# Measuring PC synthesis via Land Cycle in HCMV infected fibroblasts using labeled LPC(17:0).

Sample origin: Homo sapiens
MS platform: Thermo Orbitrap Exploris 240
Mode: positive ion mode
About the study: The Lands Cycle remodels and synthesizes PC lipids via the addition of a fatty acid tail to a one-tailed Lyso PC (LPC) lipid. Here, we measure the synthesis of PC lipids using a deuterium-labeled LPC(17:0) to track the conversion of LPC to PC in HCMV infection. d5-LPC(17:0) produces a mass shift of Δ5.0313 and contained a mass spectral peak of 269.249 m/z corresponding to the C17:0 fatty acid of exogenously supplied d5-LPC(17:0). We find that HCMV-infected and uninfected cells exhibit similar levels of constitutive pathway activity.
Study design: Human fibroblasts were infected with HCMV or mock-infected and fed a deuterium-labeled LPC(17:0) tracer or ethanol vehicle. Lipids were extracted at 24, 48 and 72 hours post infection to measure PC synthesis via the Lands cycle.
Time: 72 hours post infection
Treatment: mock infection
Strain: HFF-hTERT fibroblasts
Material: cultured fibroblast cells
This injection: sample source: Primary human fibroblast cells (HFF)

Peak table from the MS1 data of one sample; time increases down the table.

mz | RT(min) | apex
492.3645 | 4.19 | 5.3e4
527.2961 | 4.22 | 1.7e5
570.2569 | 4.22 | 9.6e4
549.2781 | 4.22 | 7.2e4
296.2584 | 4.23 | 7.9e4
504.2990 | 4.23 | 5.8e4
470.3502 | 4.23 | 5.6e4
299.2580 | 4.24 | 6.1e4
546.2567 | 4.25 | 1.9e5
526.2929 | 4.26 | 5.7e5
524.2747 | 4.27 | 4.1e5
385.2739 | 4.27 | 1.7e5
274.2741 | 4.27 | 7.7e4
608.2272 | 4.27 | 7.0e4
514.3759 | 4.27 | 6.5e4
540.2395 | 4.27 | 6.0e4
570.2906 | 4.27 | 5.8e4
279.2318 | 4.27 | 5.7e4
546.3272 | 4.27 | 5.7e4
632.3922 | 4.27 | 5.4e4
732.5471 | 4.27 | 5.4e4
581.3086 | 4.29 | 7.7e4
362.2772 | 4.29 | 7.3e4
295.0084 | 4.29 | 6.3e4
548.2749 | 4.30 | 2.5e5
332.2351 | 4.30 | 1.3e5
385.1785 | 4.30 | 6.4e4
520.3399 | 4.33 | 1.2e5
451.3894 | 4.33 | 8.2e4
435.1178 | 4.34 | 4.2e5
311.1794 | 4.34 | 2.9e5
361.2738 | 4.34 | 2.4e5
503.2961 | 4.34 | 2.2e5
360.3626 | 4.34 | 1.6e5
746.5625 | 4.34 | 1.5e5
425.1444 | 4.34 | 1.4e5
372.1594 | 4.34 | 1.3e5
790.5887 | 4.34 | 1.1e5
508.3396 | 4.34 | 9.2e4
834.6145 | 4.34 | 7.7e4
250.2141 | 4.34 | 7.5e4
520.3951 | 4.34 | 6.4e4
600.4680 | 4.35 | 1.0e5
273.0910 | 4.36 | 5.4e5
554.2879 | 4.36 | 3.2e5
622.4081 | 4.36 | 3.1e5
572.3346 | 4.36 | 3.0e5
548.3346 | 4.36 | 1.2e5
644.4942 | 4.36 | 8.7e4
670.4290 | 4.36 | 5.7e4
313.2737 | 4.38 | 1.5e5
221.1172 | 4.38 | 8.3e4
390.1700 | 4.38 | 7.0e4
688.5207 | 4.38 | 6.5e4
235.2056 | 4.38 | 5.9e4
478.2928 | 4.38 | 5.7e4
552.2696 | 4.39 | 2.5e5
531.2909 | 4.41 | 2.3e5
389.2688 | 4.41 | 1.2e5
703.5397 | 4.41 | 7.3e4
400.3423 | 4.41 | 5.6e4
570.3552 | 4.42 | 7.3e4
369.0817 | 4.42 | 6.8e4
233.1324 | 4.42 | 5.3e4
316.1776 | 4.43 | 3.4e5
481.2067 | 4.43 | 2.4e5
221.0081 | 4.43 | 1.5e5
556.4419 | 4.43 | 1.1e5
596.3348 | 4.43 | 1.0e5
621.4838 | 4.43 | 8.5e4
717.4618 | 4.43 | 8.1e4
598.2515 | 4.43 | 8.0e4
337.1563 | 4.43 | 7.5e4
312.1828 | 4.43 | 7.1e4
223.0236 | 4.43 | 5.4e4
576.2701 | 4.44 | 1.3e5
735.2874 | 4.44 | 1.2e5
512.4155 | 4.44 | 1.1e5
636.2221 | 4.44 | 5.6e4
249.0030 | 4.45 | 7.1e4
667.3081 | 4.45 | 6.4e4
346.3315 | 4.45 | 5.2e4
631.3593 | 4.46 | 2.1e5
716.4584 | 4.46 | 1.9e5
574.2515 | 4.46 | 1.4e5
387.2895 | 4.46 | 1.3e5
416.2948 | 4.46 | 1.0e5
688.4264 | 4.46 | 1.0e5
572.2724 | 4.46 | 7.7e4
803.2751 | 4.46 | 7.2e4
419.2421 | 4.46 | 6.3e4
254.2478 | 4.46 | 5.8e4
520.3630 | 4.47 | 1.0e5
553.2730 | 4.47 | 7.1e4
871.2625 | 4.47 | 5.5e4
528.3087 | 4.48 | 3.3e5
550.2906 | 4.48 | 1.6e5
741.3045 | 4.48 | 1.0e5
697.4482 | 4.48 | 7.8e4
538.1622 | 4.48 | 7.2e4
